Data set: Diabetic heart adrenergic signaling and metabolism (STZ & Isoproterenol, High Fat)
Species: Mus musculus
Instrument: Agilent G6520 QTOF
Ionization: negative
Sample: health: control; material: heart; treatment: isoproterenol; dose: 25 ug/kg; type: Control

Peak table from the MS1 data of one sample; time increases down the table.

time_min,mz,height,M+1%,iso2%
19.01,157.003,1.5e3,-,-
19.01,240.990,1.4e3,-,-
19.01,170.961,1.3e3,-,-
19.01,316.951,1.0e3,-,-
19.01,313.011,9.6e2,-,-
19.01,535.015,8.3e2,-,-
19.03,159.003,3.1e3,-,-
19.03,154.986,3.1e3,-,-
19.03,278.025,2.5e3,-,-
19.03,157.000,1.6e3,-,-
19.03,138.979,1.4e3,-,-
19.03,572.059,1.3e3,-,-
19.03,348.013,9.8e2,-,-
19.03,542.049,8.0e2,-,-
19.05,235.980,3.2e3,-,-
19.05,136.977,1.5e3,-,-
19.05,215.118,1.2e3,-,-
19.06,313.955,2.2e3,-,-
19.08,74.019,1.6e3,-,-
19.08,392.927,1.6e3,-,-
19.08,434.280,1.1e3,-,-
19.08,318.965,9.6e2,-,-
19.10,237.978,1.7e3,-,-
19.10,275.207,8.4e2,-,-
19.15,449.274,1.1e3,-,-
19.18,395.071,2.3e3,-,-
19.20,604.011,9.9e2,-,-
19.20,408.264,8.4e2,-,-
19.21,210.922,1.5e3,-,-
19.23,598.012,2.8e3,32,-
19.23,338.051,2.0e3,-,-
19.25,208.925,3.0e3,-,-
19.25,288.897,2.2e3,-,-
19.25,338.053,2.0e3,-,-
19.25,292.879,1.7e3,-,-
19.25,568.043,1.2e3,-,-
19.25,310.888,9.9e2,-,-
19.25,481.090,8.5e2,-,-
19.26,261.026,2.3e3,-,-
19.26,354.048,1.2e3,-,-
19.26,146.034,1.0e3,-,-
19.28,231.013,3.3e3,-,-
19.28,286.953,3.0e3,-,-
19.28,273.026,1.4e3,-,-
19.28,316.962,1.2e3,-,-
19.28,174.946,1.1e3,-,-
19.30,255.075,8.0e2,-,-
19.31,243.017,3.6e3,-,-
19.31,462.926,3.5e3,23,-
19.31,78.954,2.8e3,-,-
19.31,444.917,1.7e3,28,-
19.31,392.931,1.5e3,-,-
19.31,480.992,1.5e3,-,-
19.31,348.928,1.4e3,-,-
19.31,302.941,1.3e3,-,-
19.33,422.989,1.4e3,-,-
19.33,618.061,1.2e3,-,-
19.33,305.031,1.0e3,-,-
19.34,587.087,1.5e3,-,-
19.36,192.979,3.1e3,-,-
19.36,248.972,2.7e3,-,-
19.36,351.041,2.6e3,20,-
19.38,343.005,3.9e3,-,-
19.38,248.969,3.1e3,-,-
19.38,192.977,2.8e3,-,-
19.38,212.952,2.6e3,-,-
19.38,364.987,1.1e3,-,-
19.39,529.083,9.5e2,-,-
19.41,404.921,1.7e3,-,-
19.41,290.929,1.4e3,-,-
19.41,264.024,1.1e3,-,-
19.41,247.034,8.7e2,-,-
19.43,807.091,2.2e3,25,-
19.43,391.555,1.8e3,32,-
19.43,822.076,1.7e3,44,-
19.43,437.047,1.1e3,-,-
19.43,307.062,1.0e3,-,-
19.44,290.019,1.3e3,-,-
19.46,172.997,4.1e3,-,-
19.46,111.002,2.3e3,-,-
19.46,198.989,1.4e3,-,-
19.46,519.031,1.4e3,-,-
19.46,495.043,1.4e3,-,-
19.46,332.967,1.1e3,-,-
19.46,302.929,1.1e3,-,-
19.46,434.284,1.0e3,-,-
19.46,360.072,8.6e2,-,-
19.48,489.023,2.0e3,-,-
19.48,288.943,1.7e3,-,-
19.48,129.012,1.4e3,-,-
19.49,230.004,4.2e3,-,-
19.49,316.966,1.0e3,-,-
19.49,168.979,8.0e2,-,-
19.53,194.898,2.1e3,-,-
19.53,287.903,9.4e2,-,-
19.54,206.058,2.4e3,-,-
19.54,134.039,2.1e3,-,-
19.54,210.921,1.8e3,-,-
19.56,266.077,8.6e2,-,-
19.58,282.238,8.2e2,-,-
19.59,118.935,3.4e3,-,-
19.59,266.927,3.1e3,17,-
19.59,272.871,1.1e3,-,-
19.61,275.011,1.6e3,-,-
19.61,173.946,8.9e2,-,-
19.63,252.903,2.5e3,-,-
19.63,513.023,2.4e3,30,22
19.63,435.048,2.4e3,28,-
19.63,435.266,8.9e2,-,-
19.64,322.030,4.0e3,-,-
19.66,230.010,2.6e3,-,-
19.66,731.065,1.7e3,27,25
19.66,420.980,1.2e3,-,-
19.66,747.037,9.6e2,-,-
19.66,312.891,8.8e2,-,-
19.66,203.040,8.1e2,-,-
19.68,478.964,2.2e3,23,-
19.68,236.011,2.1e3,-,-
19.68,382.974,8.7e2,-,-
19.69,386.017,1.7e3,-,-
19.69,400.988,1.4e3,-,-
19.71,655.084,3.4e3,35,22
19.73,671.056,3.3e3,29,27
19.73,287.936,2.1e3,-,-
19.73,247.036,1.6e3,-,-
19.73,344.998,1.5e3,-,-
19.73,504.058,1.1e3,-,-
19.73,354.029,1.0e3,-,-
19.73,693.037,9.4e2,-,-
19.73,306.556,8.1e2,-,-
19.74,366.912,2.5e3,-,-
19.74,171.057,1.7e3,-,-
19.74,270.926,1.4e3,-,-
19.74,143.038,8.7e2,-,-
19.74,348.903,8.2e2,-,-
19.76,198.944,3.4e3,-,-
19.76,258.909,3.2e3,-,-
19.76,257.912,1.1e3,-,-
19.76,138.976,1.0e3,-,-
19.76,127.068,1.0e3,-,-
19.76,365.913,9.8e2,-,-
19.76,489.260,9.3e2,-,-
19.78,336.883,1.9e3,-,-
19.78,138.932,1.2e3,-,-
19.78,197.948,1.0e3,-,-
19.78,408.263,8.2e2,-,-
19.81,173.948,9.7e2,-,-
19.83,174.945,9.5e2,-,-
19.83,176.038,8.4e2,-,-
19.83,268.889,8.0e2,-,-
19.84,233.913,3.2e3,-,-
19.84,292.879,2.5e3,23,24
19.84,455.079,2.3e3,-,-
19.86,234.910,2.7e3,-,-
19.86,210.920,2.0e3,-,-
19.86,214.904,1.6e3,-,-
19.86,364.874,1.3e3,-,-
19.86,196.894,1.1e3,-,-
19.86,643.093,1.0e3,-,-
19.88,156.937,9.5e2,-,-
19.88,280.223,8.1e2,-,-
19.89,595.995,8.6e2,-,-
19.94,165.044,9.1e2,-,-
19.96,304.047,2.6e3,-,-
19.96,288.926,1.1e3,-,-
19.96,151.030,8.3e2,-,-
19.98,580.966,1.6e3,-,-
19.99,435.047,2.0e3,-,-
19.99,513.023,1.5e3,31,-
19.99,423.011,1.2e3,-,-
19.99,192.982,1.0e3,-,-
19.99,451.013,8.1e2,-,-
20.01,428.034,3.5e3,14,-
20.01,138.972,1.6e3,-,-
20.01,251.117,1.5e3,-,-
20.01,483.978,1.2e3,-,-
20.01,386.003,1.2e3,-,-
20.01,432.003,1.2e3,-,-
20.02,419.971,3.0e3,-,-
20.02,421.964,1.5e3,-,-
20.02,449.014,1.2e3,-,-
20.02,135.039,1.0e3,-,-
20.02,540.093,9.0e2,-,-
20.02,789.006,8.2e2,-,-
20.04,360.059,3.5e3,-,-
20.04,150.971,1.5e3,-,-
20.04,1040.144,1.4e3,41,-
20.04,509.977,1.3e3,40,-
20.04,701.080,1.3e3,31,-
20.04,383.041,1.2e3,-,-
20.04,527.987,1.1e3,-,-
20.04,1078.101,9.9e2,56,-
20.04,517.010,9.7e2,-,-
20.04,1084.106,7.9e2,-,-
20.06,450.013,3.5e3,-,-
20.06,753.049,3.0e3,32,12
20.06,737.055,1.6e3,41,-
20.06,653.115,1.3e3,34,-
20.06,390.004,1.3e3,23,-
20.06,639.933,1.3e3,43,-
20.06,384.994,1.3e3,-,-
20.06,657.942,1.3e3,42,28
20.06,372.038,1.2e3,-,-
20.06,730.092,1.1e3,-,-
20.06,439.034,1.0e3,-,-
20.06,441.952,1.0e3,-,-
20.07,704.126,3.3e3,29,-
20.07,1062.126,2.4e3,46,-
20.07,408.002,1.1e3,-,-
20.09,576.053,2.3e3,-,-
20.09,487.978,1.2e3,-,-
20.09,835.028,1.1e3,-,-
20.09,851.003,8.3e2,-,-
20.11,588.055,1.7e3,25,-
20.11,813.048,1.7e3,29,-
20.11,828.973,1.2e3,-,-
20.12,485.971,2.8e3,18,-
20.12,312.878,2.4e3,15,-
20.12,459.033,2.0e3,-,-
20.12,588.050,1.5e3,29,-
20.12,603.932,1.1e3,-,-
20.12,529.975,1.1e3,-,-
20.12,587.931,1.0e3,-,-
20.12,565.942,9.8e2,-,-
20.12,545.935,8.8e2,-,-
20.14,604.045,2.2e3,23,-
20.14,585.950,1.4e3,-,-
20.14,581.946,8.6e2,-,-
20.14,120.031,8.1e2,-,-
20.16,459.982,3.6e3,14,-
20.16,114.927,2.6e3,-,-
20.16,601.926,1.0e3,-,-
20.17,121.022,1.8e3,-,-
20.19,254.966,2.8e3,-,-
20.21,1033.907,2.8e3,28,18
20.21,338.869,1.4e3,-,-
20.21,165.011,1.2e3,-,-
20.21,414.828,1.1e3,-,-
20.22,200.936,1.1e3,-,-
20.22,220.889,1.0e3,-,-
20.22,938.967,8.7e2,-,-
20.22,531.256,8.3e2,-,-
20.24,330.869,2.1e3,-,-
20.24,214.881,1.6e3,-,-
20.24,256.891,7.9e2,-,-
20.26,336.873,3.2e3,-,-
20.26,352.843,2.0e3,-,-
20.26,450.818,1.5e3,-,-
20.26,318.861,1.3e3,-,-
20.26,237.891,1.2e3,-,-
20.27,158.921,1.6e3,-,-
20.27,316.863,1.6e3,-,-
20.27,237.894,9.6e2,-,-
20.29,315.868,1.1e3,-,-
20.29,452.795,8.6e2,-,-
20.31,118.944,2.7e3,-,-
20.31,340.864,1.1e3,-,-
20.32,96.964,3.2e3,-,-
20.32,1017.937,2.6e3,26,-
20.32,436.803,2.4e3,-,-
20.32,514.764,9.5e2,-,-
20.34,434.811,2.3e3,-,-
20.34,454.808,1.5e3,-,-
20.34,238.892,1.2e3,-,-
20.34,412.851,9.2e2,-,-
20.34,272.994,8.3e2,-,-
20.36,278.906,8.4e2,-,-
20.36,259.010,7.9e2,-,-
20.37,394.831,2.6e3,-,-
20.37,376.826,1.5e3,-,-
20.37,178.876,1.3e3,-,-
20.37,560.050,1.1e3,-,-
20.39,356.839,3.4e3,-,-
20.41,156.927,2.7e3,-,-
20.41,280.896,1.2e3,-,-
20.41,297.858,1.1e3,-,-
20.41,220.892,1.0e3,-,-
20.41,396.832,8.4e2,-,-
20.42,356.834,3.3e3,-,-
20.42,828.962,1.2e3,-,-
20.42,360.861,1.0e3,-,-
20.42,375.833,8.0e2,-,-
20.44,338.867,1.3e3,-,-
20.44,983.973,1.1e3,-,-
20.46,298.859,1.3e3,-,-
20.46,358.863,1.0e3,-,-
20.47,330.873,1.9e3,-,-
20.47,315.866,1.4e3,-,-
20.49,531.254,9.3e2,-,-
20.49,340.861,8.6e2,-,-
20.51,315.870,1.2e3,-,-
20.52,232.899,2.9e3,-,-
20.52,272.864,9.0e2,-,-
20.54,452.806,8.8e2,-,-
20.54,256.223,8.3e2,-,-
20.56,276.879,1.5e3,-,-
20.56,392.844,1.4e3,-,-
20.56,178.879,1.2e3,-,-
20.57,959.939,8.6e2,-,-
20.59,434.803,2.7e3,-,-
20.59,1112.951,1.1e3,-,-
20.62,134.916,9.7e2,-,-
20.64,214.888,1.2e3,-,-
20.64,238.891,9.8e2,-,-
20.65,220.890,8.5e2,-,-
20.65,280.898,7.9e2,-,-
20.67,354.836,1.5e3,-,-
20.67,505.242,9.7e2,-,-
20.67,340.865,8.0e2,-,-
20.69,316.864,1.4e3,-,-
20.69,291.016,8.7e2,-,-
20.69,456.820,7.9e2,-,-
20.70,260.900,1.1e3,-,-
20.70,214.883,1.1e3,-,-
20.70,158.926,1.0e3,-,-
20.72,134.887,1.2e3,-,-
20.72,178.955,1.0e3,-,-
20.72,138.923,7.9e2,-,-
20.74,274.865,1.3e3,-,-
20.74,152.919,1.3e3,-,-
20.77,330.883,2.5e3,-,-
20.77,338.873,1.8e3,-,-
20.77,398.838,1.1e3,-,-
20.80,235.903,1.8e3,-,-
20.80,432.807,1.8e3,45,-
20.80,274.871,1.4e3,-,-
20.80,476.812,1.3e3,-,-
20.80,260.995,9.5e2,-,-
20.82,354.838,1.5e3,-,-
20.82,295.868,1.3e3,-,-
20.82,196.902,1.2e3,-,-
20.82,158.931,8.6e2,-,-
20.84,390.853,3.0e3,26,-
20.84,176.886,8.6e2,-,-
20.85,253.912,8.4e2,-,-
20.87,262.993,3.6e3,-,-
20.87,276.876,1.2e3,-,-
20.89,198.941,1.8e3,-,-
20.89,603.939,1.0e3,-,-
20.89,560.049,9.1e2,-,-
20.90,178.881,8.4e2,-,-
20.90,358.081,7.9e2,-,-
20.92,201.016,1.0e3,-,-
20.92,214.893,9.6e2,-,-
20.92,384.952,9.4e2,-,-
20.95,152.921,9.2e2,-,-
20.99,156.933,1.3e3,-,-
20.99,159.005,1.0e3,-,-
20.99,332.852,8.5e2,-,-
20.99,282.240,8.3e2,-,-
21.04,347.044,9.5e2,-,-
21.04,260.904,8.8e2,-,-
21.05,176.888,1.1e3,-,-
21.07,307.066,8.8e2,-,-
21.07,337.884,8.0e2,-,-
21.09,260.996,1.3e3,-,-
21.10,487.266,1.4e3,39,61
21.10,335.888,8.2e2,-,-
21.12,603.943,9.9e2,-,-
21.14,461.256,1.3e3,-,-
21.15,214.905,1.9e3,-,-
21.15,257.913,1.2e3,-,-
21.15,112.931,1.2e3,-,-
21.15,138.933,9.3e2,-,-
21.15,434.276,8.5e2,-,-
21.17,366.876,9.0e2,-,-
21.17,176.037,8.3e2,-,-
21.20,259.907,8.1e2,-,-
21.24,338.882,8.1e2,-,-
21.25,364.874,2.0e3,-,-
21.25,155.938,1.0e3,-,-
21.25,293.878,8.9e2,-,-
21.27,310.889,1.7e3,-,-
21.27,396.848,1.6e3,-,-
21.27,580.024,1.3e3,-,-
21.28,283.251,1.8e3,-,-
21.28,352.843,8.8e2,-,-
21.30,292.879,3.6e3,-,-
21.30,210.921,2.3e3,-,-
21.30,476.074,2.0e3,-,-
21.30,138.932,8.7e2,-,-
21.30,370.854,8.2e2,-,-
21.32,233.913,4.1e3,-,-
21.32,366.873,1.1e3,-,-
21.32,332.846,9.9e2,-,-
21.33,287.900,1.2e3,-,-
21.37,407.264,1.8e3,-,-
21.37,449.272,8.2e2,-,-
21.38,358.110,2.0e3,-,-
21.38,509.071,9.3e2,-,-
21.38,344.096,8.8e2,-,-
21.42,350.846,3.4e3,30,-
21.42,136.884,2.2e3,-,-
21.42,433.277,1.5e3,-,-
21.42,419.994,1.4e3,-,-
21.42,261.062,1.1e3,-,-
21.43,229.005,3.0e3,9,-
21.43,273.870,2.7e3,-,-
21.43,196.895,2.6e3,-,-
21.43,440.009,1.6e3,-,-
